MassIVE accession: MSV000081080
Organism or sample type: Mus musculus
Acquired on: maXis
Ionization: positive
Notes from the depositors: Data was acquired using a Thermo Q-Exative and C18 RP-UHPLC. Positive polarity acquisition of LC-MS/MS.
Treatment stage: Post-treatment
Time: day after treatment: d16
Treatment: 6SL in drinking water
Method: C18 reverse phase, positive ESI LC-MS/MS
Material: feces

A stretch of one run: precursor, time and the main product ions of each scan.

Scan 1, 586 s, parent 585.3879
|m/e|Relative|
|:-:|:-:|
|585.3870|100|
|447.2878|4|
|491.3175|3|
|381.2422|3|
|506.3266|3|
|380.2382|3|
|563.3828|3|
|433.2773|3|
|389.2458|2|
|489.8148|2|
|547.3414|2|
|519.3283|2|
|479.2783|2|
|313.2004|2|
|371.2373|2|
|467.8549|2|
|530.3607|2|
|117.0913|2|
|237.1127|2|
|505.3257|2|
|108.0827|2|

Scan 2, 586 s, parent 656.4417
|m/e|Relative|
|:-:|:-:|
|389.2444|100|
|432.7687|97|
|447.2887|96|
|377.2099|93|
|313.1974|90|
|490.3070|88|
|519.3213|88|
|151.0822|78|
|435.2524|77|
|371.2361|75|
|380.2397|73|
|432.2672|72|
|621.4108|70|
|175.1315|68|
|117.0890|67|
|433.2660|67|
|387.2282|65|
|634.0767|65|
|467.3030|65|
|400.2591|64|
|505.3257|63|
|351.2207|63|

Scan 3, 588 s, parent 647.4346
|m/e|Relative|
|:-:|:-:|
|447.2837|100|
|644.4164|88|
|439.2674|72|
|389.2427|64|
|644.0776|59|
|563.3652|58|
|621.4099|49|
|468.7885|44|
|371.2333|43|
|410.7514|43|
|468.2860|42|
|497.3114|42|
|391.2220|40|
|409.2541|39|
|410.2440|38|
|351.2175|35|
|313.1931|34|
|439.7715|34|
|505.3240|33|
|449.2644|32|
|467.8097|31|
|108.0828|30|

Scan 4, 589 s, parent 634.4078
|m/e|Relative|
|:-:|:-:|
|634.4076|100|
|505.3175|3|
|389.2410|3|
|631.6393|3|
|446.2720|2|
|631.8904|2|
|563.3622|2|
|631.3836|2|
|463.2777|2|
|117.0878|2|
|115.0709|2|
|460.2684|2|
|447.2787|2|
|175.1287|2|
|331.2016|1|
|503.3046|1|
|347.1937|1|
|380.2288|1|
|621.3988|1|
|475.2960|1|
|632.4034|1|
|342.2088|1|

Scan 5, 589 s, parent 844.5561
|m/e|Relative|
|:-:|:-:|
|844.5576|100|
|790.5010|5|
|790.1659|4|
|790.8310|3|
|505.3186|2|
|389.2384|2|
|679.4431|2|
|447.2853|2|
|621.4032|2|
|791.5046|2|
|737.4803|2|
|841.8877|2|
|563.3615|2|
|115.0732|2|
|186.1171|2|
|791.1681|1|
|795.5219|1|
|313.1897|1|
|390.2432|1|
|842.2219|1|
|841.5472|1|
|117.0869|1|

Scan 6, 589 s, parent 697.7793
|m/e|Relative|
|:-:|:-:|
|697.7791|100|
|695.4323|2|
|679.4290|2|
|117.0875|2|
|133.0827|1|
|695.0937|1|
|482.2989|1|
|388.2360|1|
|512.8184|1|
|637.4023|1|
|460.2733|1|
|417.2493|1|
|381.7263|1|
|347.1888|1|
|463.2711|1|
|157.1167|1|
|197.1078|1|
|408.2425|1|
|461.2794|1|
|579.3465|1|
|419.2466|1|
|649.0848|1|

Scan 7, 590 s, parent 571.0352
|m/e|Relative|
|:-:|:-:|
|571.0349|100|
|389.2398|5|
|117.0901|4|
|447.2840|3|
|563.3593|3|
|564.3521|3|
|438.2772|2|
|380.7359|2|
|569.3173|2|
|429.7849|2|
|467.7999|2|
|505.3199|2|
|380.2368|2|
|390.2518|2|
|331.2020|2|
|255.1482|2|
|313.1887|2|
|327.2159|2|
|371.2267|2|
|89.0457|2|
|322.1852|2|
|429.2688|2|

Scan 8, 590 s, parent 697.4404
|m/e|Relative|
|:-:|:-:|
|697.4398|100|
|133.0799|2|
|521.3143|2|
|115.0709|2|
|505.3188|2|
|447.2743|2|
|483.2848|2|
|648.7351|2|
|579.3572|1|
|438.2637|1|
|563.3569|1|
|361.2088|1|
|477.2907|1|
|649.4039|1|
|117.0872|1|
|389.2378|1|
|289.1564|1|
|377.1983|1|
|144.0751|1|
|175.1277|1|
|338.1850|1|
|489.2835|1|

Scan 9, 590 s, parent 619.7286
|m/e|Relative|
|:-:|:-:|
|619.7280|100|
|539.9874|8|
|505.3153|4|
|477.9721|4|
|419.2481|3|
|117.0870|3|
|563.3598|3|
|475.9768|3|
|157.1170|3|
|389.2353|3|
|558.0000|3|
|409.2476|2|
|395.2325|2|
|331.1961|2|
|506.3020|2|
|511.3158|2|
|331.9424|2|
|455.9690|2|
|424.2554|2|
|448.2763|2|
|616.6255|2|
|175.1250|2|

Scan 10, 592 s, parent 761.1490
|m/e|Relative|
|:-:|:-:|
|761.1476|100|
|712.4527|6|
|712.7883|6|
|712.1202|5|
|741.7962|4|
|117.0866|3|
|454.2771|2|
|133.0836|2|
|449.2589|2|
|405.2361|2|
|453.2749|2|
|713.1166|2|
|512.3021|2|
|595.3450|2|
|381.2280|2|
|505.7940|2|
|706.7855|2|
|758.4562|2|
|482.3030|2|
|505.3000|2|
|417.2482|2|
|313.1825|2|

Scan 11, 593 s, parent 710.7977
|m/e|Relative|
|:-:|:-:|
|707.1066|100|
|707.4416|77|
|707.7771|77|
|505.3141|50|
|447.2747|49|
|679.4391|34|
|563.3549|34|
|418.2372|33|
|708.1111|30|
|389.2368|29|
|438.2636|26|
|668.4197|26|
|233.1688|25|
|115.0682|24|
|621.3876|24|
|349.1711|23|
|505.8055|22|
|313.1919|22|
|476.2853|21|
|99.0785|20|
|117.0875|20|
|706.7767|19|

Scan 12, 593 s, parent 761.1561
|m/e|Relative|
|:-:|:-:|
|761.1566|100|
|712.4542|3|
|117.0897|2|
|177.1060|2|
|712.1250|2|
|505.3141|2|
|707.4570|2|
|511.3226|2|
|99.0766|2|
|712.7910|2|
|133.0821|2|
|151.0862|2|
|115.0756|2|
|758.4788|2|
|697.4258|2|
|425.2545|2|
|391.2193|2|
|533.3312|2|
|396.7249|1|
|454.2662|1|
|476.7871|1|
|707.1121|1|
